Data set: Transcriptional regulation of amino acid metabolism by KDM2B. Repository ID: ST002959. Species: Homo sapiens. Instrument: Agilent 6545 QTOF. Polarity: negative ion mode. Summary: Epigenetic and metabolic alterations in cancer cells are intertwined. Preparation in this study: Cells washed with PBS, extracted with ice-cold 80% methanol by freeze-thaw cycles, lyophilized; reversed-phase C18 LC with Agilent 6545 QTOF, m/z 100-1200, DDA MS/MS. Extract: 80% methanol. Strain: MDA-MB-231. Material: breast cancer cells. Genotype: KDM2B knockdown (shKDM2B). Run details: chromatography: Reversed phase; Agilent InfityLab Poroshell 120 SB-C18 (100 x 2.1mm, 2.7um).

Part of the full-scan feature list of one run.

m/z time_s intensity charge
130.050 194 6.0e4 -
308.125 195 1.6e5 1
233.930 195 6.4e4 -
187.108 195 1.4e5 -
497.103 195 1.0e5 1
200.056 195 5.8e4 -
227.894 198 5.7e4 -
220.082 199 1.7e5 -
266.090 199 3.7e4 -
216.087 200 1.3e5 -
169.880 200 6.5e4 -
221.121 201 3.9e4 -
164.835 201 9.5e4 -
251.104 201 8.1e4 -
164.024 202 3.5e4 -
180.066 202 5.3e4 -
202.108 203 5.4e4 -
258.017 204 4.1e4 -
231.044 204 8.2e4 1
295.093 205 1.5e5 1
215.139 205 9.5e4 -
309.109 206 9.6e4 1
316.151 206 7.7e4 1
260.970 208 6.6e4 -
174.008 208 5.9e4 -
178.023 208 3.8e4 -
127.000 209 3.6e4 -
479.091 209 6.6e4 1
135.009 210 5.2e4 -
223.848 211 2.2e5 -
185.874 211 8.1e4 -
265.859 211 4.8e4 -
349.027 211 3.7e4 -
159.859 211 4.5e4 -
625.160 211 3.5e4 1
292.130 212 1.1e5 1
174.045 212 6.3e4 -
153.031 213 7.2e4 -
571.131 213 6.7e4 1
221.902 214 2.8e5 -
179.841 214 9.4e4 -
164.835 215 8.7e4 -
265.120 216 8.3e4 -
166.875 216 3.5e4 -
283.069 217 6.8e4 -
306.059 217 3.1e5 1
342.035 217 3.8e4 -
279.098 218 2.0e5 1
497.103 218 4.4e4 1
330.131 218 3.9e4 1
222.852 220 6.4e4 -
231.044 220 5.2e4 -
240.910 220 3.9e4 -
258.146 220 9.8e4 1
360.142 220 8.7e4 1
230.882 220 5.8e4 -
277.086 220 5.1e4 -
287.034 221 7.1e4 -
438.152 221 6.5e4 1
417.109 221 5.0e4 1
316.898 221 4.4e4 -
190.017 222 1.7e5 -
231.879 222 1.2e5 1
236.929 222 3.6e4 -
202.108 223 5.8e4 -
142.995 223 4.5e4 -
229.882 223 1.3e5 -
228.885 223 6.8e4 -
159.859 223 3.7e4 -
283.069 223 3.6e4 -
189.931 225 1.1e5 -
177.844 225 9.6e4 -
376.119 225 8.2e4 1
219.009 225 4.2e4 -
209.003 225 3.8e4 -
358.126 226 5.8e4 1
267.856 226 5.2e4 -
165.020 226 1.7e5 -
233.096 226 7.9e4 -
245.114 227 1.2e5 1
481.107 227 8.0e4 1
378.098 227 9.5e4 1
360.087 227 3.4e4 -
117.054 228 2.7e5 -
313.998 228 6.2e4 -
166.014 228 4.0e4 -
288.062 228 3.6e4 -
455.932 228 3.5e4 1
298.965 228 3.3e4 -
289.945 229 1.5e5 -
289.058 229 1.5e5 1
318.010 229 8.2e4 -
209.028 229 7.4e4 -
174.008 229 6.7e4 -
723.979 229 4.8e4 1
221.025 229 4.8e4 -
374.157 229 4.7e4 1
339.005 229 4.7e4 -
127.000 229 4.1e4 -
149.006 229 3.5e4 -
200.048 229 3.5e4 -
232.059 230 3.1e5 1
218.030 230 3.0e5 -
419.047 230 2.6e5 1
219.027 230 2.3e5 -
474.073 230 2.1e5 1
161.025 230 1.9e5 -
308.995 230 1.6e5 -
217.034 230 1.4e5 -
330.948 230 1.4e5 1
294.030 230 1.4e5 1
262.038 230 1.3e5 -
100.007 230 1.2e5 -
263.034 230 1.1e5 1
210.077 230 1.1e5 -
548.148 230 1.1e5 1
593.148 230 1.0e5 1
214.071 230 9.6e4 -
291.941 230 9.6e4 1
340.976 230 9.2e4 1
261.042 230 8.8e4 -
180.066 230 8.5e4 -
329.150 230 8.1e4 1
428.067 230 6.4e4 -
712.220 230 6.4e4 1
433.070 230 5.7e4 1
427.080 230 5.7e4 -
450.021 230 5.6e4 1
351.133 230 3.9e4 1
212.092 230 3.8e4 -
216.038 230 3.7e4 -
208.031 230 3.6e4 -
464.045 230 3.5e4 1
583.117 230 3.5e4 -
423.044 230 3.4e4 -
413.103 230 3.3e4 -
355.000 230 1.8e5 1
308.007 230 8.6e4 -
259.048 230 5.7e4 -
188.021 230 4.2e4 -
222.030 230 3.9e4 -
492.246 230 3.8e4 1
231.087 230 3.5e4 -
144.034 231 1.3e5 -
146.026 231 1.1e5 -
271.048 231 7.2e4 -
291.102 231 5.7e4 1
241.010 231 5.5e4 -
302.136 231 5.3e4 -
160.029 231 4.5e4 -
204.017 231 1.3e5 -
324.914 231 9.2e4 -
326.910 231 9.0e4 -
244.130 231 5.7e4 -
187.060 231 4.1e4 -
203.034 232 4.4e4 -
489.130 233 1.1e5 1
174.008 233 6.2e4 -
219.931 234 7.8e4 -
265.083 235 2.0e5 1
182.896 235 1.6e5 -
194.924 235 9.0e4 -
201.123 235 6.8e4 -
132.867 235 1.0e5 -
125.872 236 4.6e4 -
215.868 237 1.8e5 -
203.936 237 7.4e4 -
205.839 237 3.0e5 -
136.908 237 1.9e5 -
217.865 237 1.0e5 -
336.859 238 7.0e4 -
209.833 238 8.6e4 -
604.905 238 6.3e4 -
196.894 238 3.8e4 -
148.918 238 3.6e4 -
106.942 239 3.5e4 -
247.112 239 1.4e5 -
157.862 239 5.4e4 -
187.872 240 5.3e4 -
134.864 240 5.6e4 -
241.082 243 9.8e4 1
185.874 243 7.2e4 -
277.060 243 7.2e4 -
267.856 243 6.5e4 -
265.859 243 6.2e4 -
220.855 243 5.8e4 -
138.906 243 5.8e4 -
258.916 243 6.2e4 -
307.856 243 5.7e4 -
189.931 244 9.4e4 -
219.077 244 5.7e4 -
159.859 244 3.7e4 -
330.167 245 6.9e4 -
124.893 245 3.3e4 -
432.108 246 2.6e5 1
280.107 246 5.5e4 -
127.000 246 3.4e4 -
293.115 246 1.3e5 1
216.981 246 7.2e4 -
541.161 246 6.5e4 1
